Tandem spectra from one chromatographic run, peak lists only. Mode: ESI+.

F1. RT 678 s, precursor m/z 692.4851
strong (>30%): 184.0105
medium (5-30%): 607.2538 633.3054 635.3705 674.4676
weak (<5%): 605.4229 610.3959 611.3124 626.3942 632.1721 634.3931 675.4074

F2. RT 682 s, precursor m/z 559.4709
strong (>30%): 523.4500 541.4739 559.4750
medium (5-30%): 279.2459 305.2380 319.1860 333.3534 375.3679 389.3274 397.3237 403.3553 411.3115 415.3554 417.3673 429.4030 447.3948 461.3741 475.3859 489.3452 505.4814 540.4535 542.5060

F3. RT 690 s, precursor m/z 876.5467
strong (>30%): 577.6389 603.5026 791.3782 794.5941 795.5076
medium (5-30%): 525.2766 579.5837 715.2271 756.5598 760.2231 761.3624 792.2906 814.3151 816.3182 817.4003 818.3990 833.6078 842.5395 854.0288 858.1356 859.0975 859.8430

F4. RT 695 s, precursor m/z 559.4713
strong (>30%): 523.4730 541.4929 559.4772
medium (5-30%): 279.2294 305.2473 319.2625 333.2811 375.3115 389.3485 403.4560 411.3382 417.4117 425.3415 429.3767 433.4630 447.3959 461.4780 475.4333 489.5287 505.5284 540.8800 542.4850

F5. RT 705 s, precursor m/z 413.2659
strong (>30%): 301.1526
medium (5-30%): 170.9955 189.0518 302.2461 395.3705
weak (<5%): 255.2137 311.3323 329.1960 331.0605 355.2575 377.3734 394.4102

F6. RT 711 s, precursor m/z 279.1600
strong (>30%): 148.9947 205.0793
medium (5-30%): 123.0840 137.0885 151.1282 167.0115 195.1502 209.1738 223.1499 243.1764 261.2634
weak (<5%): 163.0898 165.1770 179.1473 181.1752 187.1509 191.2451 203.7777 237.2167

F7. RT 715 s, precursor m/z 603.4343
strong (>30%): 323.1583 324.1766 325.1751
medium (5-30%): 267.1015 321.3025 322.3196 326.2995 547.2113 584.6378 585.4645
weak (<5%): 518.2189 521.1325 543.2822 545.3151 548.2363 586.5201

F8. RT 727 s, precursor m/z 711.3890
strong (>30%): 626.4163
medium (5-30%): 454.3445 625.4067 627.4107 653.4455 693.5312
weak (<5%): 341.2331 385.2755 437.2032 455.4644 628.8006 629.4667 650.5886 651.5366 652.7744 667.9251 699.7967

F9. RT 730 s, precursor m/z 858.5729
strong (>30%): 655.5432 702.6384 706.6057 771.4540 773.4036 776.3233 777.1611 798.6475 800.5284 814.3864 817.3560 841.0450
medium (5-30%): 553.3514 734.7861 761.4409 762.3488 770.2830 777.8214 778.6000 797.2506 799.5009 822.3771

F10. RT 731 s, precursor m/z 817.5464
strong (>30%): 576.1958 632.2342
medium (5-30%): 219.1149 688.2733

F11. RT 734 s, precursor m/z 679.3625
strong (>30%): 593.9699 619.3904 621.4077
medium (5-30%): 413.1620 559.7031 563.3750 594.9586 596.7645 597.4568 620.6500 623.0134 623.6168 629.3138 633.6290 647.5281 660.8706 661.6328 662.4538
weak (<5%): 288.1927 558.7297 586.9978 604.2076

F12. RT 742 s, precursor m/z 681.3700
strong (>30%): 596.1730 599.2210 621.3218 622.1808 623.4126
medium (5-30%): 383.3007 435.6674 439.4147 525.3684 538.2294 563.6051 565.1988 596.9459 605.5846 607.2771 610.8056 618.4307 639.4947 641.3611 663.5092 664.6603 672.8901

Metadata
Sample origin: Homo sapiens
Mass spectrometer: LTQ Velos ETD
Method: LC-MS/MS lipidomics positive mode
Clinical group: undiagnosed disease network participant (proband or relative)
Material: blood plasma
Project: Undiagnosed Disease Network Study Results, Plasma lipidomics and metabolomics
